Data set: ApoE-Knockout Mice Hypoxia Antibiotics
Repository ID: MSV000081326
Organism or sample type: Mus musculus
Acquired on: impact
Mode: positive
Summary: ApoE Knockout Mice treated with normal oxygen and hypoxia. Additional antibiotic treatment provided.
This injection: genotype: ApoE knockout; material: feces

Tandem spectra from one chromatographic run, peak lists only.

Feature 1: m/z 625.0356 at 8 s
peak_mz      Abundance
-------------------------
622.0285     999
623.0316     330
540.0057     140
477.9896     72
558.0164     56
455.9889     50
475.9947     45
541.0084     42
393.9706     38
413.9771     31
331.9547     27
415.9735     26
457.9842     22
478.9866     20
289.9420     20

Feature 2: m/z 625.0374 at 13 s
peak_mz      Abundance
-------------------------
622.0281     999
623.0300     341
540.0049     153
477.9885     68
541.0075     53
558.0156     52
393.9688     50
475.9921     42
455.9878     36
331.9544     31
415.9708     28
351.9598     27
413.9772     25
289.9442     25
559.0198     21

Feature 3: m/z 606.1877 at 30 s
peak_mz      Abundance
-------------------------
172.0724     999
348.1044     730
126.0784     139
349.1046     137
128.0459     134
173.0742     116
217.1167     67
141.0177     67
113.0224     50
131.0334     50
350.1113     48
159.0281     44
136.0630     35
138.0738     27
154.0567     26
348.1709     26
347.1915     25
101.0229     24

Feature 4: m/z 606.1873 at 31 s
peak_mz      Abundance
-------------------------
172.0722     999
348.1049     861
173.0754     147
126.0794     137
349.1066     111
141.0189     104
128.0454     102
159.0296     90
217.1194     65
131.0326     63
113.0235     51
85.0280      45
157.0495     38
99.0069      32
199.1043     31
350.1060     31
154.0585     29
175.0647     27

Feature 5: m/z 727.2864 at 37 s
peak_mz      Abundance
-------------------------
274.0928     999
217.1187     957
292.1032     368
506.2437     338
204.0875     292
197.0459     245
121.0300     243
179.0340     227
300.1553     223
126.0555     199
167.0345     181
275.0945     157
507.2463     142
186.0767     138
318.1607     132
196.0614     130
215.0564     117
256.0826     114

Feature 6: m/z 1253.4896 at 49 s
peak_mz      Abundance
-------------------------
204.0874     999
274.0933     752
292.1025     701
306.1667     608
495.1811     590
186.0763     336
800.3359     285
509.2426     236
657.2345     197
496.1838     195
366.1383     176
307.1697     169
205.0903     154
126.0548     149
189.0869     143
275.0980     140
138.0546     115
144.0664     109

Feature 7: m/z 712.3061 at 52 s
peak_mz      Abundance
-------------------------
274.0916     999
679.3607     764
476.2828     481
167.0346     427
197.0457     324
680.3632     317
292.1008     253
121.0288     196
256.0808     177
179.0347     173
477.2858     161
214.0711     128
186.0760     128
168.0636     118
232.0825     118
259.1400     111
275.0951     105
215.0564     100

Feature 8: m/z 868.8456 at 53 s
peak_mz      Abundance
-------------------------
274.0923     999
789.3584     381
573.2496     277
555.2413     249
292.1031     228
204.0858     201
256.0834     157
167.0363     147
121.0295     137
217.1164     132
126.0548     119
275.0950     115
186.0787     111
197.0440     108
199.1118     105
603.2952     102
537.2304     100
247.1281     94

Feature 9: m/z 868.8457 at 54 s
peak_mz      Abundance
-------------------------
274.0914     999
292.1011     479
789.3582     335
573.2499     319
197.0466     255
555.2415     242
204.0893     227
603.2969     225
232.0830     216
167.0333     212
138.0548     190
217.1176     185
790.3696     176
186.0775     171
275.0940     170
622.0269     151
556.2425     143
121.0282     131

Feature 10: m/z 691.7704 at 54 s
peak_mz      Abundance
-------------------------
274.0926     999
167.0340     346
292.1036     256
197.0456     235
435.2060     227
204.0884     222
121.0271     189
186.0775     184
275.0939     158
256.0831     153
219.1335     141
201.1257     127
179.0347     118
196.0578     111
215.0534     108
168.0641     102
172.0599     101
300.1203     101

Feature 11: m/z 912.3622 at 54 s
peak_mz      Abundance
-------------------------
274.0919     999
876.3922     376
292.1046     322
660.2838     315
275.0942     191
256.0824     184
661.2816     150
197.0452     143
877.3959     139
603.3002     116
642.2716     116
167.0332     115
179.0334     110
151.0416     108
138.0534     103
204.0865     95
168.0669     93
472.2025     93

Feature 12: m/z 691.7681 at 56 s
peak_mz      Abundance
-------------------------
274.0928     999
167.0334     493
292.1031     412
204.0869     316
186.0764     300
435.2066     257
197.0449     256
219.1341     221
126.0536     216
201.1231     212
217.1192     204
121.0279     151
179.0319     149
256.0817     149
215.0537     142
232.0855     140
214.0721     115
151.0393     113

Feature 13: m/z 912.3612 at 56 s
peak_mz      Abundance
-------------------------
274.0928     999
876.3992     329
292.1008     256
204.0870     243
660.2833     208
642.2715     132
275.0978     128
217.1177     127
197.0471     101
167.0343     99
138.0555     91
179.0333     90
186.0779     82
215.0526     81
603.2969     76
661.2887     73
877.3928     73
126.0538     72

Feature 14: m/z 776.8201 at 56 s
peak_mz      Abundance
-------------------------
274.0928     999
292.1019     323
167.0350     312
605.3102     309
197.0452     306
204.0847     247
121.0289     239
516.2651     207
399.1864     182
186.0767     176
275.0951     175
229.1194     170
166.0517     162
498.2542     155
201.1260     144
214.0725     130
606.3132     130
417.1979     127

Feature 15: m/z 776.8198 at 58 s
peak_mz      Abundance
-------------------------
274.0924     999
605.3121     277
167.0351     255
516.2680     255
197.0460     221
399.1836     220
179.0349     204
292.1013     179
204.0874     174
186.0757     153
275.0969     149
498.2586     149
256.0831     140
606.3145     129
189.1262     126
138.0571     117
366.1425     109
417.1942     107

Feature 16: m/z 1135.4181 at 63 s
peak_mz      Abundance
-------------------------
204.0873     999
274.0925     971
366.1391     772
292.1009     632
657.2338     378
168.0668     367
138.0559     296
275.0958     220
167.0335     187
126.0554     182
186.0767     179
367.1417     161
658.2383     125
197.0450     110
1077.4243    104
857.3158     100
454.1527     96
528.1883     96

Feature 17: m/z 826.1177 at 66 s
peak_mz      Abundance
-------------------------
622.0289     999
188.0710     533
623.0317     136
205.0979     124
540.0073     58
146.0602     54
621.9312     39
189.0765     38
624.0319     27
366.1480     26
186.0793     26
274.0914     26
138.0580     26
168.0675     24
144.0750     23
159.0889     23

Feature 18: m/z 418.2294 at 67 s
peak_mz      Abundance
-------------------------
187.1454     999
170.0458     465
187.0747     303
124.0389     207
215.1379     173
86.0968      169
145.0596     141
188.0733     121
152.0322     112
204.0985     102
207.1209     98
142.1241     87
188.1512     80
98.0640      78
162.0546     78
242.1050     78
103.0581     77
102.0737     71

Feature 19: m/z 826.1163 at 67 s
peak_mz      Abundance
-------------------------
622.0278     999
188.0708     462
623.0338     203
205.0967     129
146.0596     62
624.0429     58
189.0731     54
274.0897     49
558.0198     38
138.0528     30
204.0838     30
159.0930     26
186.0802     25
357.1316     24
292.1101     24
540.0032     23
623.9849     22
497.1537     20

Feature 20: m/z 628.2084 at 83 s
peak_mz      Abundance
-------------------------
324.1381     999
160.0411     575
307.1087     534
151.0859     365
106.0645     310
325.1452     293
189.0687     291
191.0857     289
279.1135     281
175.0855     260
308.1168     246
174.0573     243
164.0719     193
148.0797     191
261.0999     165
175.0623     157
212.1056     150
262.0807     150

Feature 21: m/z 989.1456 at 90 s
peak_mz      Abundance
-------------------------
324.1366     999
307.1115     337
368.1269     217
325.1399     200
174.0600     170
279.1140     131
175.0859     126
106.0648     122
151.0860     104
189.0716     97
308.1107     95
160.0424     93
209.0926     71
191.0855     67
369.1327     63
326.1360     62
147.0929     59
351.0996     56

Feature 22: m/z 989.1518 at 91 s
peak_mz      Abundance
-------------------------
324.1378     999
307.1117     373
175.0856     203
174.0586     181
325.1403     180
368.1269     174
151.0873     120
160.0428     112
308.1140     108
191.0850     107
279.1152     101
106.0647     88
189.0709     76
326.1365     71
261.1056     70
209.0929     58
278.1309     52
262.0919     49

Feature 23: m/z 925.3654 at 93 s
peak_mz      Abundance
-------------------------
324.1378     999
274.0922     659
534.2754     466
307.1112     454
292.1049     347
204.0868     308
368.1254     230
175.0879     210
495.1801     193
106.0638     177
325.1399     177
535.2798     162
160.0442     157
186.0760     144
306.1681     144
657.2407     131
151.0869     129
417.1986     127

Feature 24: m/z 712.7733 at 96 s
peak_mz      Abundance
-------------------------
274.0926     999
316.1013     583
179.0346     514
197.0457     428
435.2073     374
186.0761     341
256.0796     270
219.1321     261
204.0870     257
167.0348     250
334.1109     249
292.1006     217
196.0587     200
300.1200     200
121.0283     191
182.0457     166
201.1233     165
184.0638     157

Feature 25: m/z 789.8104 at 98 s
peak_mz      Abundance
-------------------------
274.0921     999
344.1802     751
167.0350     435
631.2901     303
292.1027     293
204.0878     261
197.0464     201
275.0977     185
227.1036     174
431.2124     158
345.1861     156
632.2953     156
138.0544     153
215.0540     152
179.0357     150
214.0713     142
232.0809     138
121.0268     137

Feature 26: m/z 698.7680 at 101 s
peak_mz      Abundance
-------------------------
274.0928     999
204.0884     299
292.1016     269
197.0459     250
449.2060     224
167.0352     220
316.1332     207
247.1122     189
275.0946     163
196.0621     162
256.0815     162
186.0763     161
121.0286     160
126.0546     130
214.0723     130
104.0518     127
179.0334     117
215.0560     117

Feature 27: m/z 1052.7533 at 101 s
peak_mz      Abundance
-------------------------
274.0927     999
204.0870     481
292.1024     466
186.0772     248
495.1809     160
167.0349     144
366.1406     132
168.0654     130
138.0532     114
275.0941     114
197.0436     106
657.2318     105
126.0562     101
121.0291     99
144.0648     88
256.0805     78
179.0335     75
172.0590     68

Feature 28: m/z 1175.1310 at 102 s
peak_mz      Abundance
-------------------------
204.0861     999
274.0942     886
292.1021     603
324.1391     514
366.1385     384
186.0755     356
138.0553     299
144.1023     261
168.0652     226
657.2335     196
179.0345     193
163.0611     189
495.1849     179
196.0611     172
528.1943     165
325.1342     163
368.1288     163
569.2135     148

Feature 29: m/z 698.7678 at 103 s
peak_mz      Abundance
-------------------------
274.0925     999
167.0335     386
247.1111     342
121.0284     320
197.0442     305
204.0874     292
126.0537     242
292.1014     212
316.1344     200
203.1045     167
186.0750     147
449.2041     125
256.0811     124
275.0982     122
334.1429     122
446.2543     120
172.0601     118
196.0631     118

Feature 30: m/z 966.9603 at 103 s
peak_mz      Abundance
-------------------------
144.1019     999
100.0759     757
100.1121     612
204.0878     316
118.0848     247
299.1655     217
274.0930     181
83.0474      164
138.0570     146
145.1060     139
186.0748     139
366.1372     127
316.1041     107
126.0568     104
127.0361     100
101.1187     91
329.0739     90
240.0654     88

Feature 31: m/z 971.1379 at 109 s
peak_mz      Abundance
-------------------------
622.0292     999
350.1165     322
106.0650     245
192.0484     198
174.0557     162
160.0429     145
623.0312     139
351.1188     49
211.0705     44
333.0897     32
191.0813     26
193.0535     26

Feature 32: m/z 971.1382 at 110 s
peak_mz      Abundance
-------------------------
622.0275     999
350.1168     317
106.0650     253
192.0488     217
623.0301     185
174.0554     172
160.0435     169
351.1188     84
274.0924     56
333.0905     43
193.0534     39
204.0860     34
211.0713     33
292.1029     33
164.0521     30
191.0825     27
175.0572     24
305.0948     24

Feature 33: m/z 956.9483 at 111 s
peak_mz      Abundance
-------------------------
274.0923     999
292.1026     338
204.0875     226
275.0956     158
167.0341     143
751.4343     122
197.0449     121
186.0775     117
179.0347     108
256.0812     76
215.1397     74
168.0651     71
752.4349     59
366.1391     58
293.1058     55
211.1473     53
214.0703     52
126.0553     48

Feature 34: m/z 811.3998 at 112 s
peak_mz      Abundance
-------------------------
274.0923     999
204.0874     592
186.0765     414
292.1020     345
126.0549     310
215.1394     306
751.4337     295
197.0453     278
167.0344     181
138.0549     179
144.0665     157
308.1966     151
256.0816     148
275.0955     145
168.0659     123
196.0626     121
179.0347     121
121.0286     117

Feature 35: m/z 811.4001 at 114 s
peak_mz      Abundance
-------------------------
274.0927     999
315.1657     747
186.0761     500
204.0868     489
292.1022     439
751.4323     376
215.1389     271
167.0347     250
197.0441     247
383.1895     190
138.0550     182
211.1464     168
144.0664     163
226.1175     151
284.1218     148
126.0545     140
275.0959     133
752.4419     133

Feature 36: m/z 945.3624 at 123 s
peak_mz      Abundance
-------------------------
160.0434     999
350.1167     467
462.2660     278
191.0819     132
480.2752     119
351.1189     96
463.2696     88
161.0464     74
498.2874     69
337.2533     54
162.0408     40
481.2827     35
352.1138     33
516.2939     29
464.2665     29
192.0853     25
499.2878     22

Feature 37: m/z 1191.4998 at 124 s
peak_mz      Abundance
-------------------------
462.2669     999
480.2770     668
498.2873     603
463.2694     299
481.2804     171
499.2899     162
516.2983     133
1031.5880    122
1013.5746    121
337.2519     113
1111.5458    92
464.2678     81
1014.5800    77
1032.5891    68
482.2779     60
1112.5521    49
517.2986     44
500.2885     43

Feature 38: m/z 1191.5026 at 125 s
peak_mz      Abundance
-------------------------
462.2660     999
480.2772     699
498.2872     585
463.2700     289
481.2789     214
499.2896     159
516.2982     143
1031.5895    117
1013.5775    100
337.2522     93
1112.5483    87
464.2684     77
1111.5471    76
482.2789     61
500.2874     58
1014.5795    55
1032.5911    55
517.3022     42

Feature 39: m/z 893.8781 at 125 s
peak_mz      Abundance
-------------------------
462.2663     999
480.2756     458
498.2877     308
463.2699     296
337.2522     237
481.2792     133
301.1187     120
464.2679     89
499.2889     83
516.2986     59
338.2562     54
482.2760     54
500.2906     44
126.0212     38
319.2418     35
208.0621     32
213.1659     29
159.1191     26

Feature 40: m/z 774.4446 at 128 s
peak_mz      Abundance
-------------------------
480.2774     999
462.2665     508
126.0220     390
481.2798     269
337.2526     213
463.2697     163
355.2632     147
482.2785     102
498.2869     97
338.2564     74
319.2414     65
159.1167     51
208.0644     50
356.2666     45
464.2678     45
161.1324     42
450.2637     39
499.2894     31

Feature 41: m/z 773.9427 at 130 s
peak_mz      Abundance
-------------------------
480.2769     999
126.0220     665
462.2657     590
481.2804     320
337.2526     317
355.2629     235
463.2697     174
498.2869     125
482.2758     100
319.2412     87
338.2558     83
161.1326     71
208.0641     69
450.2662     60
464.2668     57
159.1184     50
199.1479     44
314.1417     40

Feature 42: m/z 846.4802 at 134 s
peak_mz      Abundance
-------------------------
462.2666     999
480.2754     297
337.2533     265
463.2689     233
267.1737     111
498.2858     107
481.2794     84
319.2418     77
338.2573     77
464.2689     72
331.1894     64
227.1431     40
208.0637     37
285.1856     33
499.2893     31
126.0221     31
516.2950     27
313.1809     24

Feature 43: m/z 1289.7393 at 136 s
peak_mz      Abundance
-------------------------
462.2662     999
480.2755     701
498.2890     548
1031.5962    321
463.2688     271
499.2903     221
516.2981     218
1032.5868    163
517.3017     153
337.2490     152
464.2639     112
482.2812     104
462.2070     98
481.2841     97
295.2090     87
519.2924     70
137.0578     67
338.2555     62

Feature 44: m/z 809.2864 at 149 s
peak_mz      Abundance
-------------------------
299.1396     999
809.2860     493
300.1426     173
317.1131     111
603.1796     91
327.1356     87
301.1205     86
411.1552     83
286.1300     68
587.1849     63
205.0969     62
255.1151     61
409.1372     56
585.1732     50
791.2763     45
429.1679     43
190.0862     41
273.1234     40

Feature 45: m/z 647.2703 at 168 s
peak_mz      Abundance
-------------------------
299.1389     999
647.2704     237
300.1425     205
255.1123     164
443.1775     161
441.1676     131
327.1330     122
205.0994     121
301.1204     96
359.1608     95
273.1231     82
286.1310     77
190.0883     75
285.1237     71
313.1782     65
187.0859     57
413.1725     56
442.1694     54

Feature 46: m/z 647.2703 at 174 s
peak_mz      Abundance
-------------------------
299.1394     999
647.2691     252
300.1425     175
441.1650     112
443.1810     111
327.1346     102
255.1131     91
301.1190     91
190.0865     70
205.0965     61
286.1313     52
329.1498     50
271.1083     40
285.1230     40
229.0977     39
413.1683     38
283.1080     36
442.1688     35

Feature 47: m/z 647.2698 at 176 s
peak_mz      Abundance
-------------------------
299.1395     999
647.2687     361
300.1431     175
255.1123     162
441.1646     153
327.1324     153
443.1809     140
301.1188     112
115.0398     104
286.1296     85
190.0882     81
205.0983     80
229.0987     76
313.1529     71
271.1089     63
326.1252     63
285.1230     62
411.1559     57

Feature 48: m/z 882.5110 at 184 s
peak_mz      Abundance
-------------------------
468.3084     999
184.0739     574
469.3106     198
104.1069     197
450.2965     92
437.1964     53
470.3127     49
185.0763     47
258.1134     25
86.0954      23

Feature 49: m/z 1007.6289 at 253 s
peak_mz      Abundance
-------------------------
184.0743     999
524.3685     382
482.3251     130
525.3749     121
526.2858     115
341.3018     109
185.0780     69
464.3123     38
526.3708     37
483.3281     30
504.3064     28
310.3076     27
546.3395     26
186.0800     23
155.0069     20

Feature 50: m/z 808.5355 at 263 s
peak_mz      Abundance
-------------------------
546.3511     999
104.1064     916
487.2788     862
184.0742     446
547.3541     342
488.2865     316
105.1101     176
146.9836     130
489.2836     127
805.5435     118
543.3345     113
506.3581     101
341.3026     66
543.8477     65
373.6929     63
198.0916     62
107.0873     60
242.1514     60

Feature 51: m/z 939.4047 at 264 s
peak_mz      Abundance
-------------------------
165.0916     999
144.1020     319
100.0734     153
166.0958     112
100.1122     105
546.3573     73
205.1241     52
487.2758     47
299.1729     40
104.1068     36
118.0710     36
137.0934     36
430.3621     36
329.0774     34
139.0746     34
118.0861     32
167.0996     29
111.0407     27

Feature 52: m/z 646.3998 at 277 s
peak_mz      Abundance
-------------------------
469.3648     999
470.3680     339
199.0218     118
646.3986     72
471.3695     62
165.0911     40
627.3864     30
181.0096     26
166.0901     24
628.3886     21
451.3531     20

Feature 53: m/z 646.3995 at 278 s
peak_mz      Abundance
-------------------------
469.3644     999
470.3681     346
199.0226     150
471.3714     85
646.4005     66
165.0923     56
468.3572     40
627.3872     23
472.3731     22

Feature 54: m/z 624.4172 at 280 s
peak_mz      Abundance
-------------------------
622.0285     999
540.0059     143
558.0186     60
477.9892     60
393.9714     46
415.9733     44
475.9932     44
413.9764     42
455.9895     41
541.0029     37
331.9536     33
165.0925     26
289.9476     25
351.9604     22

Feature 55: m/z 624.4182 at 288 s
peak_mz      Abundance
-------------------------
622.0284     999
165.0917     563
540.0059     171
477.9904     67
558.0164     63
166.0946     62
475.9939     47
455.9877     44
393.9719     33
413.9779     32
541.0107     30
331.9534     29
415.9743     29
289.9465     23

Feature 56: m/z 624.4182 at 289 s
peak_mz      Abundance
-------------------------
622.0287     999
165.0917     411
540.0043     151
477.9886     63
558.0170     56
475.9916     47
393.9691     47
166.0951     46
455.9874     34
289.9445     26
415.9729     26
413.9774     25
331.9567     23
457.9868     21
351.9622     21

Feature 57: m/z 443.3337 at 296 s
peak_mz      Abundance
-------------------------
443.3330     999
165.0915     159
261.1303     106
166.0834     43
121.0633     42
129.0730     42
179.1120     42
155.0153     40
85.0115      38
145.1029     38
221.1798     38
137.0948     37
202.1672     35
357.3318     35
79.0532      34
114.0385     34
151.0300     33
227.1756     33

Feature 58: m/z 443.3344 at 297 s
peak_mz      Abundance
-------------------------
443.3322     999
165.0908     257
317.2101     70
109.0999     59
303.2466     48
234.9139     46
161.1391     39
204.1995     39
191.1102     36
261.1367     35
344.1115     35
137.0966     33
166.0908     33
363.3340     33

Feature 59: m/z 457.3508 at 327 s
peak_mz      Abundance
-------------------------
457.3521     999
261.1432     68
186.0947     66
155.0872     64
191.1102     63
255.2079     63
287.2078     63
161.1316     61
149.1365     59
427.3408     59
437.0695     59
184.1304     55
214.1146     55

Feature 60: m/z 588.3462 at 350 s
peak_mz      Abundance
-------------------------
106.0659     999
256.2570     111
192.0469     105
184.0704     98
257.2683     95
107.0659     76
373.9589     73
174.0588     61
558.0163     61
145.0789     59
214.1086     59
105.9406     57
240.2372     57
288.1939     56
179.1652     54
211.0726     54
258.1077     54
338.2080     54

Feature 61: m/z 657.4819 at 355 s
peak_mz      Abundance
-------------------------
339.2865     999
351.2291     325
340.2918     271
300.2917     221
282.2803     180
534.3728     80
341.2957     52
336.7705     50
352.2356     48
182.8060     45
150.1402     44
339.1684     43
284.2927     42
340.2591     42
283.2829     41
134.0845     40
205.0969     40
329.1906     40

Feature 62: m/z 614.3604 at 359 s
peak_mz      Abundance
-------------------------
106.0650     999
107.0689     123
160.0427     105
107.0834     76
280.9717     76
333.0570     74
462.2769     74
158.0650     72
194.0589     72
261.1368     72
265.2493     72
283.2729     72
174.0605     70
269.1293     70
272.2024     70
335.1390     70
550.5515     67
333.0923     63

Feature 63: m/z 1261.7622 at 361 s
peak_mz      Abundance
-------------------------
366.1388     999
204.0877     651
186.0770     343
367.1425     141
144.0650     78
572.5267     73
126.0535     58
205.0900     58
138.0538     56
168.0679     51
554.5145     50
187.0799     47
573.5304     42
368.1466     37
555.5095     21

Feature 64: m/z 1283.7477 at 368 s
peak_mz      Abundance
-------------------------
1283.7513    999
366.1418     235
186.0796     187
367.1439     136
204.0889     109
651.3610     82
327.0661     74
388.1273     72
368.1364     68
622.0676     62
725.5576     62
780.5483     54
184.0757     51
623.2740     51
918.6307     47

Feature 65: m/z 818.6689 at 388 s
peak_mz      Abundance
-------------------------
184.0749     999
638.6058     465
282.2790     274
639.6108     215
185.0795     172
656.6273     167
146.9834     117
265.2587     117
300.2700     105
620.6008     102
640.6118     100
765.8516     93
591.5296     91
317.2233     88
270.2774     86
679.5992     86
107.0876     81
125.0017     79

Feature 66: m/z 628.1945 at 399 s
peak_mz      Abundance
-------------------------
355.0690     999
299.0624     911
223.0638     766
225.0442     628
285.0098     560
266.9995     404
359.0264     399
356.0688     377
300.0631     276
167.0572     254
303.0195     246
268.9819     224
371.1039     187
286.0104     185
373.0850     179
357.0688     178
281.0510     174
360.0309     172

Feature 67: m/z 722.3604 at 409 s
peak_mz      Abundance
-------------------------
184.0749     999
722.3541     572
685.4299     181
184.0436     118
578.5180     114
124.9994     104
472.2287     76
317.2195     72
343.2440     72
310.2323     70
334.2355     68
587.1541     68
120.0925     66
237.1213     66
247.1602     66
109.0999     64
117.0911     64
464.2742     64

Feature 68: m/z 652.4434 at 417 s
peak_mz      Abundance
-------------------------
218.1543     999
435.3007     743
436.3031     305
219.1593     104
90.9773      44
178.1226     38
437.3057     38
544.4828     38
262.1320     37
156.0733     35
425.2603     35
97.1021      35
148.0793     34
321.2455     34
467.7906     34
185.0990     31
337.2127     31
410.3148     31

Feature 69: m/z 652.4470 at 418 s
peak_mz      Abundance
-------------------------
218.1549     999
435.2992     687
436.3038     227
219.1579     180
636.4182     40
437.3086     35
129.0980     34
298.2179     29
233.1849     29
173.1223     28
203.1226     27
243.1755     27
184.8906     26
106.0699     25
176.1085     24
178.1255     24
284.8155     23
191.1406     22

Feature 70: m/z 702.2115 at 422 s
peak_mz      Abundance
-------------------------
355.0705     999
223.0630     838
359.0282     736
225.0455     489
299.0639     466
429.0863     351
341.0204     344
285.0105     338
184.0744     317
303.0231     314
356.0679     305
357.0673     256
167.0554     241
373.0818     237
300.0588     212
266.9940     189
287.0060     176
371.1022     155

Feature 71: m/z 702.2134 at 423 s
peak_mz      Abundance
-------------------------
355.0703     999
223.0646     710
359.0295     605
299.0629     559
356.0710     416
285.0081     329
225.0451     290
167.0550     274
357.0670     269
281.0531     249
371.1010     234
360.0301     219
341.0179     203
224.0658     189
303.0217     175
300.0630     160
373.0841     157
429.0880     151

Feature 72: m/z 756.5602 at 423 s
peak_mz      Abundance
-------------------------
184.0746     999
756.5573     829
185.0773     57
125.0003     35
86.0955      28

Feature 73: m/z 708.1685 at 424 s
peak_mz      Abundance
-------------------------
184.0728     999
708.1693     260
357.0684     224
356.0701     171
301.0605     134
361.0386     132
185.0787     116
299.0615     105
223.0639     100
224.0708     100
304.0254     91
431.0692     91
704.6807     91
359.0262     89
327.8699     87
358.0742     87
375.0883     85
373.1003     78

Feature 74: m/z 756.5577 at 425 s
peak_mz      Abundance
-------------------------
184.0738     999
756.5583     470
185.0774     42
86.0962      26
